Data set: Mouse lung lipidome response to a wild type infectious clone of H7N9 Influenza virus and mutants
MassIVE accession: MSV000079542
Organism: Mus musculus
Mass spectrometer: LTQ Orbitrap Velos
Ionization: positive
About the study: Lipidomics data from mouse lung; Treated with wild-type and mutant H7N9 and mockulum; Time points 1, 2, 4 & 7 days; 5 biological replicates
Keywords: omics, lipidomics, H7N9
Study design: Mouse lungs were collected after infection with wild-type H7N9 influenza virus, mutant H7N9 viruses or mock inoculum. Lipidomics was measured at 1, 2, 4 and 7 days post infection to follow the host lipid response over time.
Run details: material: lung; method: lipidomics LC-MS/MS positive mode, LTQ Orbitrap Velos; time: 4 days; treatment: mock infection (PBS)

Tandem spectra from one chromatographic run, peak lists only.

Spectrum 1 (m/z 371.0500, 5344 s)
128.989 (12)
147.041 (9)
194.984 (8)
241.170 (14)
255.137 (5)
259.178 (40)
295.104 (5)
311.075 (7)
313.252 (3)
329.033 (36)
352.303 (7)
353.221 (21)
354.299 (6)
355.092 (100)

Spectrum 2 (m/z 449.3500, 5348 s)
95.086 (2)
100.112 (2)
109.101 (6)
123.080 (3)
123.117 (7)
149.022 (3)
163.109 (2)
270.275 (2)
301.705 (2)
361.303 (4)
389.228 (4)
419.868 (2)
431.338 (4)
449.356 (100)

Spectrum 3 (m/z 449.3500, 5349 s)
85.069 (29)
86.073 (11)
100.100 (15)
141.032 (63)
142.083 (62)
143.108 (15)
289.126 (33)
290.098 (100)
291.118 (86)
307.113 (11)
308.166 (22)
309.150 (31)
389.261 (38)
431.308 (94)

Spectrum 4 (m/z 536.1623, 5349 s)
149.044 (67)
167.055 (14)
221.083 (11)
223.062 (8)
225.042 (8)
239.094 (6)
281.050 (70)
299.061 (100)
326.964 (7)
341.017 (8)
344.975 (36)
359.028 (13)
415.035 (15)
417.855 (7)

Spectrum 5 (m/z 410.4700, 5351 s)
164.136 (6)
216.995 (98)
311.321 (7)
336.228 (8)
347.309 (6)
350.309 (22)
351.223 (15)
352.152 (13)
369.200 (10)
374.262 (12)
376.335 (8)
392.284 (100)
393.277 (62)
394.153 (7)

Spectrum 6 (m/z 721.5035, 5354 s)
459.293 (13)
485.357 (14)
517.388 (26)
531.384 (14)
533.455 (20)
547.476 (18)
575.369 (14)
605.427 (12)
623.458 (15)
647.444 (19)
661.523 (75)
677.390 (14)
702.762 (16)
703.550 (100)

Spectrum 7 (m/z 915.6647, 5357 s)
455.318 (2)
469.341 (100)
470.305 (2)
483.387 (2)
769.688 (2)
783.654 (2)
830.402 (2)
841.916 (2)
855.629 (5)
856.335 (1)
857.429 (4)
879.727 (1)
897.012 (4)
897.802 (10)

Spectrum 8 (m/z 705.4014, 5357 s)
123.041 (17)
137.057 (10)
181.083 (19)
184.073 (59)
195.099 (14)
197.076 (9)
237.104 (7)
239.128 (8)
253.140 (7)
255.119 (11)
259.064 (100)
327.076 (14)
453.213 (14)
469.325 (19)

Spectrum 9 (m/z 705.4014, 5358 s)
184.028 (3)
259.039 (60)
469.344 (100)
470.239 (2)
501.357 (3)
515.395 (3)
575.391 (4)
579.437 (9)
617.332 (3)
631.745 (3)
645.573 (11)
661.403 (2)
687.682 (15)
688.714 (3)

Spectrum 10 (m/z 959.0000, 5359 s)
727.656 (15)
743.801 (16)
744.803 (12)
754.799 (16)
765.212 (20)
784.957 (17)
819.644 (16)
870.823 (13)
897.845 (13)
899.138 (36)
901.071 (51)
940.967 (100)
941.974 (32)
950.142 (13)

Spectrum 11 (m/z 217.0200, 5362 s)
129.053 (11)
145.128 (10)
155.026 (44)
156.197 (14)
157.131 (100)
158.084 (35)
158.999 (7)
173.149 (70)
175.097 (28)
175.995 (68)
185.214 (14)
189.146 (10)
199.066 (77)
200.087 (16)

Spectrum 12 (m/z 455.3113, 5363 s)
208.939 (36)
267.122 (35)
295.125 (24)
307.170 (20)
309.203 (22)
315.148 (30)
325.001 (39)
329.203 (26)
367.243 (26)
381.175 (37)
395.301 (47)
397.265 (25)
437.349 (100)
438.306 (41)

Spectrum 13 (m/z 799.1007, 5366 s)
184.069 (18)
429.071 (17)
605.121 (27)
710.648 (14)
711.578 (15)
725.445 (24)
737.747 (15)
738.719 (20)
739.598 (95)
740.752 (31)
741.617 (32)
755.709 (26)
780.695 (60)
781.697 (100)

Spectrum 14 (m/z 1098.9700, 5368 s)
608.544 (6)
870.743 (6)
894.751 (6)
905.023 (100)
938.977 (5)
1013.862 (13)
1038.956 (30)
1040.066 (6)
1054.310 (6)
1055.148 (6)
1064.031 (10)
1080.095 (9)
1081.116 (85)
1082.019 (9)

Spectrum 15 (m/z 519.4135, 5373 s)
253.194 (10)
255.145 (16)
371.321 (11)
387.307 (13)
419.444 (8)
431.319 (13)
445.347 (17)
457.510 (7)
459.292 (38)
461.329 (19)
483.425 (10)
487.368 (9)
501.330 (100)
502.306 (23)

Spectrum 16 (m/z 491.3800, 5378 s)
329.226 (7)
391.302 (8)
392.333 (9)
403.338 (25)
417.289 (13)
431.314 (55)
433.349 (13)
435.265 (13)
446.376 (11)
449.968 (13)
455.453 (14)
473.400 (100)
474.308 (23)
482.927 (10)

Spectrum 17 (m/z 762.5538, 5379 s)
100.112 (100)
125.000 (1)
184.072 (78)
185.076 (4)
186.077 (2)
495.263 (8)
551.326 (13)
607.388 (10)
663.450 (2)

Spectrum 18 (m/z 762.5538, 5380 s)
184.075 (14)
281.091 (2)
505.250 (2)
577.548 (2)
607.406 (11)
663.463 (100)
664.403 (2)
677.351 (1)
702.685 (5)
704.181 (2)
726.548 (2)
743.827 (3)
744.738 (10)
745.695 (5)

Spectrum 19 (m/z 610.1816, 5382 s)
149.044 (16)
167.055 (3)
221.083 (25)
239.094 (13)
266.998 (4)
281.050 (14)
283.262 (13)
285.008 (29)
299.060 (19)
344.975 (5)
355.068 (100)
400.983 (11)
415.035 (9)
418.994 (7)

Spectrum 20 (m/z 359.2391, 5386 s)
123.067 (13)
196.934 (16)
211.057 (14)
227.177 (12)
267.171 (11)
271.029 (33)
285.207 (14)
299.167 (32)
301.234 (30)
317.293 (15)
323.239 (12)
341.142 (100)
342.207 (30)
359.241 (95)

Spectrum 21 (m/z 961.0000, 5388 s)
617.640 (8)
661.622 (19)
698.244 (9)
757.728 (12)
767.243 (16)
884.515 (8)
898.105 (8)
901.052 (19)
902.841 (44)
916.867 (8)
924.833 (9)
925.896 (42)
942.829 (36)
943.916 (100)

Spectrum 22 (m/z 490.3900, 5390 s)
391.281 (72)
402.234 (18)
403.257 (19)
405.203 (19)
416.273 (20)
427.323 (18)
430.364 (25)
433.254 (26)
439.359 (15)
445.330 (45)
449.986 (20)
455.292 (18)
472.429 (100)
473.379 (71)

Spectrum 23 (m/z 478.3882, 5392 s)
371.205 (3)
378.307 (2)
415.302 (2)
416.402 (2)
418.345 (8)
419.128 (2)
420.241 (4)
432.305 (5)
433.330 (100)
434.322 (3)
442.407 (2)
443.239 (3)
460.350 (25)
461.329 (15)

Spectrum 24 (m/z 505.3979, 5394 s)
375.179 (9)
416.848 (9)
417.471 (14)
431.185 (23)
445.311 (39)
447.158 (32)
448.133 (12)
459.455 (10)
460.355 (13)
461.329 (9)
486.659 (11)
487.441 (100)
488.346 (18)
497.188 (10)

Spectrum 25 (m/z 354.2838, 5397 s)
103.037 (100)
175.062 (70)
336.405 (7)
337.214 (31)

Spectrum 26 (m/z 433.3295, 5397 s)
98.984 (100)
100.988 (1)
109.101 (1)
123.041 (1)
123.117 (2)
149.023 (35)
197.079 (1)
208.952 (11)
210.949 (14)
211.092 (1)
212.946 (1)
238.999 (4)

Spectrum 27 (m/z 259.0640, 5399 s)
121.077 (12)
133.100 (9)
156.901 (49)
163.065 (10)
169.118 (11)
179.186 (13)
185.139 (12)
198.093 (9)
199.158 (37)
213.094 (13)
216.152 (12)
217.038 (85)
241.250 (100)
242.162 (45)

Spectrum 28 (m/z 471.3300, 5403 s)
235.174 (21)
253.167 (19)
270.189 (22)
271.262 (27)
309.211 (20)
330.227 (30)
331.180 (44)
341.279 (40)
383.295 (44)
397.208 (32)
411.268 (41)
413.295 (40)
453.242 (100)
454.381 (75)

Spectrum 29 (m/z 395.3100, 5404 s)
123.119 (11)
137.020 (8)
151.136 (10)
193.150 (9)
263.185 (10)
281.137 (10)
307.174 (19)
321.224 (8)
335.107 (42)
337.241 (11)
349.390 (13)
359.327 (16)
377.276 (100)
378.290 (16)

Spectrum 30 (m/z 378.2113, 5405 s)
95.085 (49)
97.065 (82)
109.101 (63)
123.080 (82)
123.116 (59)
133.981 (43)
152.070 (43)
158.138 (40)
247.233 (38)
270.218 (38)
289.244 (49)
359.256 (46)
359.364 (41)
360.253 (100)

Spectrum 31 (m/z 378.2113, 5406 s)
97.100 (20)
99.128 (23)
113.067 (12)
123.030 (13)
317.307 (20)
318.181 (31)
319.068 (31)
320.095 (24)
333.214 (15)
342.273 (17)
343.230 (12)
359.280 (22)
360.353 (100)
361.199 (74)
